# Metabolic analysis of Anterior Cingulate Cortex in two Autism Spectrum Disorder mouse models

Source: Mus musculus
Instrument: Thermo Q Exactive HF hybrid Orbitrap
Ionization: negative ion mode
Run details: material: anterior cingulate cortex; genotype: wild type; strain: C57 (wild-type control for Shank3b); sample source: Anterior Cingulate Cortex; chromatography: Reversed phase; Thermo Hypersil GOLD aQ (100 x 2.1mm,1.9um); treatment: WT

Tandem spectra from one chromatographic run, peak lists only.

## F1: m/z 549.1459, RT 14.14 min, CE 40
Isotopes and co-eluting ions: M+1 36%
55.0824,230 / 86.8977,229 / 142.9254,999 / 302.2933,470 / 303.1825,528 / 304.1842,477 / 549.1417,664

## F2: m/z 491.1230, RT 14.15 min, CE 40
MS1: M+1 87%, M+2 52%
206.8831,205 / 302.3080,278 / 491.1222,999

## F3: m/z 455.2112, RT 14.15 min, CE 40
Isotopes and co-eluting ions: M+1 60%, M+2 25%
59.0140,611 / 81.9596,259 / 302.3085,999 / 411.2179,306

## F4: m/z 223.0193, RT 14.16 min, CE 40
74.9908,975 / 89.0022,940 / 98.9247,681 / 99.9253,865 / 177.9038,997 / 179.0124,999 / 199.8518,904

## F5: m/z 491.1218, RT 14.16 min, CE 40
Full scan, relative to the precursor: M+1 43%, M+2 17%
59.9156,215 / 208.7556,233 / 302.2680,293 / 302.3036,388 / 321.9256,272 / 460.8353,199 / 491.1239,999

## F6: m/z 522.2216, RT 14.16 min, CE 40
62.6424,243 / 302.2892,999 / 409.2084,270 / 504.2097,730

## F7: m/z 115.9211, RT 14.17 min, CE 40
99.9261,406 / 115.9210,999

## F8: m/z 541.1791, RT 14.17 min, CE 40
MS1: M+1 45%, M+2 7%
77.9238,60 / 115.9210,719 / 116.9290,999 / 180.8913,761 / 302.3040,148 / 461.2228,81

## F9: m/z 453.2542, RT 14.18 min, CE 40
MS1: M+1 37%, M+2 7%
59.0141,999 / 63.9123,122 / 70.0846,169 / 75.9722,147 / 302.2867,331 / 355.1312,161 / 393.2289,140

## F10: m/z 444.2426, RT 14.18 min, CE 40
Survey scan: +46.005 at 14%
98.9564,123 / 98.9644,55 / 177.0756,49 / 185.9816,54 / 302.2804,112 / 444.2482,999

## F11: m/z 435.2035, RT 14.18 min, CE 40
80.9699,163 / 138.0674,182 / 233.9119,268 / 236.8613,283 / 237.8690,238 / 383.4247,197 / 435.2044,999

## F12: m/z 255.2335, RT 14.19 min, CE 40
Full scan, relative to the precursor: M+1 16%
86.9624,6 / 255.2338,999
